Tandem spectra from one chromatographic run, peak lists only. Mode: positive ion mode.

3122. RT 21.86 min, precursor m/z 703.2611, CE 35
++++ (over 70%): 365.137	497.180
++ (10 to 30%): 217.038	319.088	342.931	685.633
+ (up to 10%): 242.972	289.061	301.022	346.765	349.048	395.402	451.100	586.996

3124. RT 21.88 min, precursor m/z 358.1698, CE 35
++++ (over 70%): 294.919
+++ (30 to 70%): 258.729	340.785
++ (10 to 30%): 208.900	294.123	340.131
+ (up to 10%): 114.906

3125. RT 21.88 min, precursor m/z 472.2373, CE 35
++++ (over 70%): 263.930	367.995
+++ (30 to 70%): 294.918
++ (10 to 30%): 174.206	339.792	395.091	425.133	426.025
+ (up to 10%): 208.200	208.819	259.238	260.195	302.000	324.351	337.292	340.795	343.018	368.778	406.061	424.124	454.207	469.157

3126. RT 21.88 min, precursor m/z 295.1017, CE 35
++++ (over 70%): 114.980	259.093
+++ (30 to 70%): 96.877	133.061	144.923	205.061	241.154	271.246	277.220
++ (10 to 30%): 162.825	169.037	174.983	213.969	228.191	249.014	250.037
+ (up to 10%): 127.055	161.111	193.043	198.998	216.919	223.068	229.168	250.750	254.875

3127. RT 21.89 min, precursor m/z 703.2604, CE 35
++++ (over 70%): 364.074
+++ (30 to 70%): 363.240	584.890	644.890
++ (10 to 30%): 369.167	620.425	658.063	673.217	686.033
+ (up to 10%): 523.823	640.445

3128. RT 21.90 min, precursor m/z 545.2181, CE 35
++++ (over 70%): 526.719
+++ (30 to 70%): 358.061	365.203	396.930	416.297	498.876
++ (10 to 30%): 276.990	319.072	337.031	349.223	360.247	362.441	379.835	382.332	413.282	440.386	454.033	470.432
+ (up to 10%): 205.242	437.251	446.934	527.383

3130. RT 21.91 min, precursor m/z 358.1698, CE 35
++++ (over 70%): 294.952
+++ (30 to 70%): 258.774	340.869
++ (10 to 30%): 208.816	294.335	340.043
+ (up to 10%): 114.954	257.859

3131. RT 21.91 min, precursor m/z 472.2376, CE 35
++++ (over 70%): 264.049
+++ (30 to 70%): 367.978
++ (10 to 30%): 173.927	258.864	294.950	382.090	395.052	425.050	426.172
+ (up to 10%): 302.080	324.249	339.946	345.315	379.915	406.198	430.899	445.848	454.283

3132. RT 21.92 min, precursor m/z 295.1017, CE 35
++++ (over 70%): 114.904	259.013	276.970
+++ (30 to 70%): 97.008	133.040	144.995	228.274	241.107
++ (10 to 30%): 174.976	205.061	222.953	249.058	271.275
+ (up to 10%): 126.958	163.031	169.132	190.093	191.062	211.053	214.164	216.955	254.939

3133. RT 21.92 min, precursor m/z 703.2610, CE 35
++++ (over 70%): 365.073
+++ (30 to 70%): 497.189
++ (10 to 30%): 301.015	319.211	479.149
+ (up to 10%): 343.160	363.249	381.392	456.904	614.699

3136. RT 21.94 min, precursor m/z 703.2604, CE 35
++++ (over 70%): 363.402
+++ (30 to 70%): 646.581
++ (10 to 30%): 341.812	520.560	584.186	684.289	685.224
+ (up to 10%): 534.232	640.974

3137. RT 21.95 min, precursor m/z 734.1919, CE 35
++++ (over 70%): 394.068	526.151
++ (10 to 30%): 275.937	318.083	348.142	364.034	416.807
+ (up to 10%): 300.077	418.212	435.791

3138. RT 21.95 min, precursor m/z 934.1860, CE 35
++++ (over 70%): 416.247
+++ (30 to 70%): 770.129

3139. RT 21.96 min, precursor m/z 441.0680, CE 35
++++ (over 70%): 395.199
+ (up to 10%): 394.116	423.124

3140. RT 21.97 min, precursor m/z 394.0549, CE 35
++++ (over 70%): 364.134
+ (up to 10%): 318.129

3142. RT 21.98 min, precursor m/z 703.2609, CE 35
++++ (over 70%): 362.077	532.188	570.968	684.742
+++ (30 to 70%): 478.073	611.229	639.739
++ (10 to 30%): 532.825	588.442	675.558

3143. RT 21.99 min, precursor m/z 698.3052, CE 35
++++ (over 70%): 530.134
+++ (30 to 70%): 360.382

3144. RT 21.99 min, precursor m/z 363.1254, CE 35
++++ (over 70%): 231.227	275.115	315.097	333.180
+++ (30 to 70%): 229.053	273.109	281.865	317.045	344.162	345.119
++ (10 to 30%): 189.231	274.048	280.797	316.169	331.160
+ (up to 10%): 125.036	204.980	215.051	230.260	248.857	250.282	256.223	272.198	291.316	299.155	326.398	339.713	353.756

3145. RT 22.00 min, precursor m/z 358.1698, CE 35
++++ (over 70%): 294.299
+++ (30 to 70%): 296.013	324.776	341.690	342.918
++ (10 to 30%): 259.886	271.211	296.968	337.192
+ (up to 10%): 114.928	132.970	163.104	180.149	250.183	258.763	260.947	272.052	288.907	307.012	315.203	316.273

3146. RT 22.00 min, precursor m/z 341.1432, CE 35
++++ (over 70%): 299.959
++ (10 to 30%): 317.891
+ (up to 10%): 317.260

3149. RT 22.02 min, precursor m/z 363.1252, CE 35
++++ (over 70%): 231.212	333.216	345.041
+++ (30 to 70%): 273.063	275.129	315.090	317.165
++ (10 to 30%): 229.003	257.046	273.949	296.257	299.003	303.055	316.047	345.679
+ (up to 10%): 115.901	164.950	180.797	201.169	203.093	225.120	255.005	279.327	298.118	304.871	307.154	320.710	322.124

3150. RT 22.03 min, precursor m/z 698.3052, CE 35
++++ (over 70%): 530.094
++ (10 to 30%): 360.256

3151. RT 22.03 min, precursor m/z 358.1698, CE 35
++++ (over 70%): 294.270
+++ (30 to 70%): 295.955	297.025	324.904	341.731	342.897
++ (10 to 30%): 271.086	316.210	337.211
+ (up to 10%): 114.898	190.133	250.171	256.081	259.074	259.989	260.889	271.799	288.875	295.268	315.357	324.287	340.749

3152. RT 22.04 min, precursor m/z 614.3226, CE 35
++++ (over 70%): 356.327	443.914
+++ (30 to 70%): 452.226	539.135
++ (10 to 30%): 287.254	355.423	596.277

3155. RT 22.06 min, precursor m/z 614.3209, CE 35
++++ (over 70%): 452.366	483.980	485.265	596.059
+++ (30 to 70%): 550.051	584.298
++ (10 to 30%): 308.915	343.023	355.374	356.206	466.101	568.315
+ (up to 10%): 307.251	392.405	465.359

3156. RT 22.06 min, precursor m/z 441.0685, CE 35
++++ (over 70%): 395.005

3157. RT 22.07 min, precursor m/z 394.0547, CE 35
++++ (over 70%): 364.063
+ (up to 10%): 347.874

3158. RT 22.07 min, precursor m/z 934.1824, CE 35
++++ (over 70%): 461.948	582.292	595.180
+++ (30 to 70%): 593.273	789.801
++ (10 to 30%): 602.133

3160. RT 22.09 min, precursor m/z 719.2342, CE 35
++++ (over 70%): 445.886	542.137	607.553	667.453
+++ (30 to 70%): 541.117	676.056
++ (10 to 30%): 255.159

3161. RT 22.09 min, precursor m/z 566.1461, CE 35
++++ (over 70%): 522.265
++ (10 to 30%): 379.126	433.712	530.178
+ (up to 10%): 181.878	365.372	419.193	499.929	502.283

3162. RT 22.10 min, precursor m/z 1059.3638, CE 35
++++ (over 70%): 756.403
+++ (30 to 70%): 1013.232

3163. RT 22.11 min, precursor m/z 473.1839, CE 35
++++ (over 70%): 264.274	368.789
+++ (30 to 70%): 295.074	295.984	303.081	367.903	427.258	455.269
++ (10 to 30%): 265.064	325.144	339.178	340.978	343.988	369.675	372.194	383.095	429.146	435.208	456.257
+ (up to 10%): 208.802	219.036	260.069	266.894	296.994	310.248	342.150	445.061	452.937

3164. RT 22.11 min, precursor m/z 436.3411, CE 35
++++ (over 70%): 391.054
++ (10 to 30%): 390.116
+ (up to 10%): 360.134	418.482

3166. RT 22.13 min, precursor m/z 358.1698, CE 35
++++ (over 70%): 296.080
+++ (30 to 70%): 259.794	295.112
++ (10 to 30%): 258.716	294.323	342.175
+ (up to 10%): 114.991	208.990	209.794

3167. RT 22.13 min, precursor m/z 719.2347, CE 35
++++ (over 70%): 395.097
+++ (30 to 70%): 541.391	542.291	653.754
++ (10 to 30%): 308.266	656.640

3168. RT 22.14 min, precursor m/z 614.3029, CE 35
++++ (over 70%): 596.055
+++ (30 to 70%): 356.210	467.196	484.383	509.742	549.951
++ (10 to 30%): 396.302	486.028	521.224	567.263	568.079	596.854
+ (up to 10%): 240.160	299.309	309.303	388.078	452.531	496.110

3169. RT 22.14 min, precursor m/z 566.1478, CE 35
++++ (over 70%): 396.310	522.382
+++ (30 to 70%): 319.279	419.260	462.027	548.848	550.620
++ (10 to 30%): 195.187	224.851	241.210	335.161	365.241	379.309	386.954	395.195	407.976	414.844	417.924	434.351	554.893
+ (up to 10%): 181.835	315.036	339.896	385.916	436.387	454.352	485.938	548.020

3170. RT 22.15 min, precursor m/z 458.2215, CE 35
++++ (over 70%): 394.986
+++ (30 to 70%): 244.161	250.067	369.862	412.014	413.168	414.195
++ (10 to 30%): 179.072	230.951	276.921	311.380	339.259	352.869	368.121	377.165	440.208	441.267
+ (up to 10%): 160.069	258.122	293.081	294.874	295.998	321.023	340.833	396.269	416.953	434.721

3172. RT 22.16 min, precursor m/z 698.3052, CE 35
++++ (over 70%): 454.938
+++ (30 to 70%): 357.190	432.914	527.448	655.704
++ (10 to 30%): 564.947	594.888	635.287	653.112	680.972

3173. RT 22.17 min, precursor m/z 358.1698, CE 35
++++ (over 70%): 296.045
+++ (30 to 70%): 258.791	259.903	295.119	341.894
++ (10 to 30%): 313.182	341.248
+ (up to 10%): 115.053	208.931	209.996	277.815	317.987	331.023

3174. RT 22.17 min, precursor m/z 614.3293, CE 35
++++ (over 70%): 484.843	596.172
+++ (30 to 70%): 274.233	355.081	355.954	492.939
++ (10 to 30%): 361.652	396.400	479.230	485.576	495.038	523.125	530.769	567.840
+ (up to 10%): 423.502	452.169	482.269	547.644	585.387

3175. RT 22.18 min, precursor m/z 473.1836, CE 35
++++ (over 70%): 264.069	368.859
++ (10 to 30%): 174.094	241.048	259.047	265.148	294.888	296.106
+ (up to 10%): 201.006	245.295	247.207	258.054	299.754	311.190	325.106	336.987	340.120	353.140	361.686	370.709	376.051	389.155	397.059	407.196	427.207	431.938	454.348	455.349

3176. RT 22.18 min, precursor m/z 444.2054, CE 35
++++ (over 70%): 398.196
+++ (30 to 70%): 273.796	378.041
++ (10 to 30%): 216.902	235.949	265.020	274.697	302.279	321.041	352.088	369.064	371.109	381.077	397.009	399.226	400.904	403.117	416.262	426.366	427.063	435.348
+ (up to 10%): 263.080	268.222	303.313	362.190	376.162	408.705	415.191

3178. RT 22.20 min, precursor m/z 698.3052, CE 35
++++ (over 70%): 639.522	680.609
+++ (30 to 70%): 565.259

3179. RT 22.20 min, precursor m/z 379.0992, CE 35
++++ (over 70%): 247.106
+++ (30 to 70%): 305.193	361.347
++ (10 to 30%): 264.703	334.239	343.234	360.269
+ (up to 10%): 180.931	228.286	249.044	272.078	299.934	314.181	323.071	330.979	346.177	369.434

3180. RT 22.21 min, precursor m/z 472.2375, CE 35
++++ (over 70%): 264.161	265.164
+++ (30 to 70%): 368.434	455.146
++ (10 to 30%): 258.747	259.907	295.366	296.162	341.298	369.158	406.676	420.344	437.009
+ (up to 10%): 133.102	174.202	294.109	301.116	306.233	344.216	371.009	427.200	441.395	463.346

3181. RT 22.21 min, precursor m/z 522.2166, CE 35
++++ (over 70%): 182.014
++ (10 to 30%): 165.004	352.280
+ (up to 10%): 286.112	363.125	393.230

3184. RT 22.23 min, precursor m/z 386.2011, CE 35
++++ (over 70%): 294.866
++ (10 to 30%): 163.056	178.068	241.122	254.043	273.252	320.206	329.313	366.159	369.047
+ (up to 10%): 145.092	177.144	179.083	182.181	222.897	224.108	252.311	277.203	284.713	304.727	306.908	341.248	342.025	368.284

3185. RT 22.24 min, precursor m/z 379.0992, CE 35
++++ (over 70%): 247.152
+++ (30 to 70%): 361.126
++ (10 to 30%): 264.921	331.392	333.129	343.362	362.065
+ (up to 10%): 110.095	249.051	276.115	297.185	301.161	319.151	321.179	335.129	346.308	349.422	360.307

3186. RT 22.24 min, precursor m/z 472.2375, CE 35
++++ (over 70%): 264.066
+++ (30 to 70%): 265.015
++ (10 to 30%): 295.149	303.269	341.204	369.127	406.152	427.252
+ (up to 10%): 174.055	245.131	258.969	260.852	302.034	321.243	324.997	344.312	356.817	374.654	379.003	392.361	395.740	455.819

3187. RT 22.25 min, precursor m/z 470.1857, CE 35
++++ (over 70%): 452.355
+++ (30 to 70%): 262.138	337.747	340.162	340.893
++ (10 to 30%): 162.916	211.243	219.119	229.056	251.172	290.220	305.994	308.379	339.335	359.237	360.292	380.099	395.078	406.226	414.069	424.249	433.813	451.439
+ (up to 10%): 222.807	260.965	276.016	289.002	427.372

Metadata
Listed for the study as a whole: Petroselinum crispum, blank sample
Mass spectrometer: LTQ-FT (Thermo Fisher Scientific)
This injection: treatment: cultivation shelf grown; cultivar: Paramount; organism: Petroselinum crispum; tissue: root
Title: LC-MS analysis of parsley
